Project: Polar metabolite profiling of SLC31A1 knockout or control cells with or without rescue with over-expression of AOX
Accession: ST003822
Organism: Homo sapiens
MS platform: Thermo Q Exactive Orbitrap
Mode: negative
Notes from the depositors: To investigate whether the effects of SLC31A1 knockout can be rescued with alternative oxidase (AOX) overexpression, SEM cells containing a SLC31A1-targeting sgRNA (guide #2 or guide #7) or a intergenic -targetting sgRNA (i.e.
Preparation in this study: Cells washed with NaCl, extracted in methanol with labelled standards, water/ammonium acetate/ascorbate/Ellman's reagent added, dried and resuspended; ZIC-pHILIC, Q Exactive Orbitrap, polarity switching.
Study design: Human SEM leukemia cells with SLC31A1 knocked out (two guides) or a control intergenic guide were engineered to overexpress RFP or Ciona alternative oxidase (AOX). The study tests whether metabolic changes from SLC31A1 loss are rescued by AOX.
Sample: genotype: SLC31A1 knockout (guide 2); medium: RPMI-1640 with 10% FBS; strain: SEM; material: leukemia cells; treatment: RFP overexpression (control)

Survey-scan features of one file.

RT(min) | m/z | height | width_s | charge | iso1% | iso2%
9.37 | 490.073 | 1.1e5 | 16 | - | - | -
9.37 | 439.111 | 9.9e4 | 6 | - | - | -
9.37 | 521.115 | 9.7e4 | 4 | - | - | -
9.37 | 230.068 | 8.6e4 | 4 | - | - | -
9.37 | 314.052 | 8.0e4 | 4 | - | - | -
9.39 | 535.028 | 1.3e5 | 20 | 1 | 51 | -
9.39 | 175.089 | 1.1e6 | 9 | - | - | -
9.39 | 152.060 | 9.3e5 | 10 | - | - | -
9.39 | 169.015 | 4.5e5 | 27 | - | - | -
9.39 | 273.025 | 3.0e5 | 10 | 1 | 7 | -
9.39 | 171.030 | 2.6e5 | 28 | - | - | -
9.39 | 168.028 | 2.4e5 | 12 | - | - | -
9.39 | 229.036 | 2.4e5 | 21 | - | - | -
9.39 | 327.049 | 2.2e5 | 8 | - | - | -
9.39 | 137.025 | 1.9e5 | 46 | - | - | -
9.39 | 381.982 | 1.9e5 | 20 | - | - | -
9.39 | 147.043 | 1.9e5 | 9 | - | - | -
9.39 | 102.020 | 1.8e5 | 33 | - | - | -
9.39 | 142.015 | 1.7e5 | 6 | - | - | -
9.39 | 381.105 | 1.6e5 | 33 | - | - | -
9.39 | 481.084 | 1.4e5 | 19 | - | - | -
9.39 | 215.020 | 1.2e5 | 6 | - | - | -
9.39 | 313.078 | 1.1e5 | 7 | - | - | -
9.39 | 237.062 | 1.0e5 | 4 | - | - | -
9.39 | 278.003 | 9.9e4 | 7 | - | - | -
9.39 | 421.100 | 9.7e4 | 4 | - | - | -
9.39 | 390.998 | 9.5e4 | 3 | - | - | -
9.39 | 450.095 | 8.6e4 | 7 | - | - | -
9.39 | 382.965 | 8.4e4 | 13 | - | - | -
9.41 | 505.063 | 1.4e5 | 21 | - | - | -
9.42 | 174.964 | 1.1e6 | 10 | - | - | -
9.42 | 102.056 | 7.7e5 | 12 | - | - | -
9.42 | 293.052 | 5.7e5 | 34 | - | - | -
9.42 | 405.068 | 3.4e5 | 25 | - | - | -
9.42 | 227.961 | 3.0e5 | 14 | - | - | -
9.42 | 390.081 | 2.8e5 | 10 | - | - | -
9.42 | 319.048 | 2.6e5 | 9 | - | - | -
9.42 | 183.971 | 2.2e5 | 15 | - | - | -
9.42 | 183.030 | 2.1e5 | 7 | - | - | -
9.42 | 116.983 | 1.7e5 | 13 | - | - | -
9.42 | 360.026 | 1.6e5 | 9 | - | - | -
9.42 | 387.057 | 1.3e5 | 8 | - | - | -
9.42 | 362.025 | 1.2e5 | 4 | - | - | -
9.42 | 120.999 | 1.2e5 | 24 | - | - | -
9.42 | 379.070 | 1.2e5 | 4 | - | - | -
9.42 | 382.064 | 1.2e5 | 4 | - | - | -
9.42 | 467.086 | 9.4e4 | 13 | - | - | -
9.42 | 321.003 | 9.1e4 | 3 | - | - | -
9.42 | 350.047 | 7.7e4 | 16 | - | - | -
9.44 | 426.956 | 1.4e6 | 17 | - | - | -
9.44 | 218.031 | 1.2e6 | 21 | - | - | -
9.44 | 214.049 | 1.1e6 | 12 | - | - | -
9.44 | 76.970 | 5.0e5 | 468 | - | - | -
9.44 | 130.051 | 3.8e5 | 13 | - | - | -
9.44 | 309.047 | 3.5e5 | 24 | 1 | 17 | -
9.44 | 177.004 | 2.9e5 | 9 | - | - | -
9.44 | 462.079 | 2.9e5 | 27 | - | - | -
9.44 | 160.025 | 2.7e5 | 13 | - | - | -
9.44 | 203.020 | 2.7e5 | 13 | - | - | -
9.44 | 477.070 | 2.7e5 | 24 | - | - | -
9.44 | 278.999 | 2.4e5 | 24 | - | - | -
9.44 | 344.062 | 2.2e5 | 10 | - | - | -
9.44 | 159.030 | 2.2e5 | 4 | - | - | -
9.44 | 401.017 | 1.9e5 | 13 | - | - | -
9.44 | 175.091 | 1.8e5 | 9 | - | - | -
9.44 | 350.074 | 1.7e5 | 5 | - | - | -
9.44 | 428.952 | 1.6e5 | 12 | 1 | 11 | -
9.44 | 394.053 | 1.6e5 | 10 | - | - | -
9.44 | 145.999 | 1.4e5 | 10 | - | - | -
9.44 | 115.040 | 1.3e5 | 12 | - | - | -
9.44 | 206.031 | 1.3e5 | 6 | - | - | -
9.44 | 451.073 | 1.1e5 | 43 | - | - | -
9.44 | 365.074 | 1.0e5 | 6 | - | - | -
9.44 | 144.030 | 1.0e5 | 10 | - | - | -
9.44 | 164.028 | 9.9e4 | 6 | - | - | -
9.44 | 505.144 | 9.9e4 | 7 | - | - | -
9.44 | 458.903 | 9.9e4 | 4 | - | - | -
9.44 | 310.078 | 8.4e4 | 4 | - | - | -
9.44 | 371.063 | 8.4e4 | 4 | - | - | -
9.44 | 321.065 | 7.7e4 | 4 | - | - | -
9.44 | 299.041 | 7.7e4 | 3 | - | - | -
9.46 | 534.123 | 8.4e5 | 8 | 1 | 20 | 9
9.47 | 175.010 | 3.5e5 | 6 | - | - | -
9.47 | 321.083 | 2.5e5 | 19 | - | - | -
9.47 | 200.998 | 2.2e5 | 15 | - | - | -
9.47 | 175.044 | 2.0e5 | 9 | - | - | -
9.47 | 394.065 | 1.8e5 | 9 | - | - | -
9.47 | 165.067 | 1.5e5 | 28 | - | - | -
9.47 | 237.125 | 1.4e5 | 10 | - | - | -
9.47 | 255.015 | 9.0e4 | 4 | - | - | -
9.49 | 78.959 | 5.9e5 | 6 | - | - | -
9.49 | 100.040 | 3.6e5 | 47 | - | - | -
9.49 | 358.092 | 3.5e5 | 9 | - | - | -
9.49 | 261.073 | 3.0e5 | 13 | - | - | -
9.49 | 193.008 | 2.1e5 | 223 | - | - | -
9.49 | 153.031 | 1.9e5 | 78 | - | - | -
9.49 | 211.002 | 1.7e5 | 7 | - | - | -
9.49 | 175.001 | 1.5e5 | 6 | - | - | -
9.49 | 140.983 | 1.5e5 | 9 | - | - | -
9.49 | 125.002 | 1.3e5 | 33 | - | - | -
9.49 | 288.918 | 1.0e5 | 4 | - | - | -
9.49 | 438.088 | 9.0e4 | 13 | - | - | -
9.49 | 303.054 | 8.6e4 | 6 | - | - | -
9.49 | 397.099 | 8.3e4 | 4 | - | - | -
9.49 | 426.098 | 8.3e4 | 31 | - | - | -
9.49 | 241.217 | 8.2e4 | 6 | - | - | -
9.49 | 223.046 | 8.2e4 | 6 | - | - | -
9.52 | 205.036 | 3.2e5 | 18 | - | - | -
9.52 | 154.028 | 2.7e5 | 12 | - | - | -
9.52 | 171.139 | 2.2e5 | 28 | - | - | -
9.52 | 114.020 | 1.9e5 | 22 | - | - | -
9.52 | 129.056 | 1.8e5 | 10 | - | - | -
9.52 | 198.986 | 1.7e5 | 37 | - | - | -
9.52 | 197.977 | 1.7e5 | 7 | - | - | -
9.52 | 551.121 | 1.4e5 | 9 | - | - | -
9.52 | 329.113 | 1.2e5 | 10 | - | - | -
9.52 | 345.047 | 1.1e5 | 15 | - | - | -
9.52 | 211.025 | 8.7e4 | 6 | - | - | -
9.52 | 84.009 | 8.3e4 | 18 | - | - | -
9.52 | 297.083 | 7.9e4 | 15 | - | - | -
9.54 | 568.130 | 1.3e5 | 21 | - | - | -
9.54 | 550.118 | 7.8e5 | 10 | - | - | -
9.54 | 122.985 | 4.7e5 | 13 | - | - | -
9.54 | 175.011 | 2.6e5 | 4 | - | - | -
9.54 | 118.999 | 2.1e5 | 22 | - | - | -
9.54 | 225.065 | 2.1e5 | 9 | - | - | -
9.54 | 242.080 | 2.0e5 | 12 | - | - | -
9.54 | 283.067 | 1.9e5 | 13 | - | - | -
9.54 | 118.051 | 1.8e5 | 10 | - | - | -
9.54 | 95.962 | 1.8e5 | 13 | - | - | -
9.54 | 167.035 | 1.6e5 | 13 | - | - | -
9.54 | 733.187 | 1.6e5 | 6 | - | - | -
9.54 | 88.040 | 1.5e5 | 7 | - | - | -
9.54 | 156.001 | 1.5e5 | 27 | - | - | -
9.54 | 228.064 | 1.4e5 | 9 | - | - | -
9.54 | 909.222 | 1.3e5 | 6 | - | - | -
9.54 | 387.068 | 1.3e5 | 22 | - | - | -
9.54 | 155.035 | 1.3e5 | 12 | - | - | -
9.54 | 280.036 | 1.3e5 | 9 | - | - | -
9.54 | 125.995 | 1.3e5 | 12 | - | - | -
9.54 | 862.160 | 1.2e5 | 7 | - | - | -
9.54 | 131.083 | 1.2e5 | 6 | - | - | -
9.54 | 100.987 | 1.1e5 | 9 | - | - | -
9.54 | 87.045 | 1.1e5 | 13 | - | - | -
9.54 | 143.072 | 9.0e4 | 6 | - | - | -
9.54 | 338.074 | 7.8e4 | 30 | - | - | -
9.57 | 168.043 | 1.2e6 | 12 | - | - | -
9.57 | 137.041 | 7.8e5 | 10 | - | - | -
9.57 | 374.086 | 5.6e5 | 11 | - | - | -
9.57 | 132.030 | 5.4e5 | 10 | - | - | -
9.57 | 152.012 | 2.8e5 | 12 | - | - | -
9.57 | 218.036 | 2.7e5 | 12 | - | - | -
9.57 | 320.035 | 1.6e5 | 11 | - | - | -
9.57 | 146.025 | 1.5e5 | 9 | - | - | -
9.57 | 213.002 | 1.5e5 | 13 | - | - | -
9.57 | 229.959 | 1.2e5 | 9 | - | - | -
9.57 | 181.014 | 1.0e5 | 10 | - | - | -
9.57 | 427.109 | 8.5e4 | 6 | - | - | -
9.59 | 686.126 | 5.6e5 | 10 | 1 | 34 | 13
9.59 | 502.978 | 9.6e4 | 13 | - | - | -
9.59 | 505.051 | 1.6e6 | 12 | - | - | -
9.59 | 319.031 | 1.1e6 | 14 | - | - | -
9.59 | 246.063 | 1.3e5 | 7 | - | - | -
9.59 | 164.036 | 1.1e5 | 18 | - | - | -
9.59 | 375.089 | 1.1e5 | 7 | - | - | -
9.59 | 123.056 | 1.1e5 | 25 | - | - | -
9.59 | 171.103 | 1.0e5 | 9 | - | - | -
9.59 | 154.047 | 8.3e4 | 16 | - | - | -
9.59 | 286.051 | 8.2e4 | 9 | - | - | -
9.59 | 185.112 | 8.1e4 | 12 | - | - | -
9.61 | 257.982 | 1.1e6 | 3 | - | - | -
9.61 | 259.987 | 1.8e5 | 6 | - | - | -
9.61 | 397.965 | 1.1e5 | 4 | - | - | -
9.62 | 307.065 | 1.1e6 | 12 | - | - | -
9.62 | 431.077 | 5.8e5 | 22 | - | - | -
9.62 | 251.024 | 3.0e5 | 15 | - | - | -
9.62 | 393.068 | 2.9e5 | 23 | - | - | -
9.62 | 525.037 | 1.2e5 | 13 | 1 | 15 | -
9.62 | 242.176 | 1.0e5 | 6 | - | - | -
9.62 | 689.130 | 8.9e4 | 10 | - | - | -
9.64 | 267.072 | 5.9e5 | 20 | - | - | -
9.64 | 331.049 | 2.1e5 | 9 | - | - | -
9.64 | 469.085 | 9.7e4 | 20 | - | - | -
9.64 | 112.988 | 6.5e5 | 6 | - | - | -
9.64 | 386.067 | 5.3e5 | 43 | - | - | -
9.64 | 432.081 | 1.9e5 | 18 | - | - | -
9.64 | 199.025 | 1.8e5 | 19 | - | - | -
9.64 | 247.094 | 1.4e5 | 15 | - | - | -
9.64 | 118.030 | 1.1e5 | 10 | - | - | -
9.64 | 203.020 | 1.1e5 | 9 | - | - | -
9.64 | 184.038 | 1.0e5 | 6 | - | - | -
9.64 | 226.084 | 8.8e4 | 11 | - | - | -
9.64 | 343.092 | 8.4e4 | 4 | - | - | -
9.66 | 291.084 | 5.7e5 | 14 | 1 | 20 | -
9.66 | 433.081 | 2.0e5 | 10 | - | - | -
9.67 | 275.041 | 1.4e6 | 27 | - | - | -
9.67 | 71.014 | 8.5e5 | 6 | - | - | -
9.67 | 249.062 | 5.0e5 | 22 | - | - | -
9.67 | 475.067 | 4.8e5 | 15 | 1 | 30 | -
9.67 | 495.080 | 3.1e5 | 12 | - | - | -
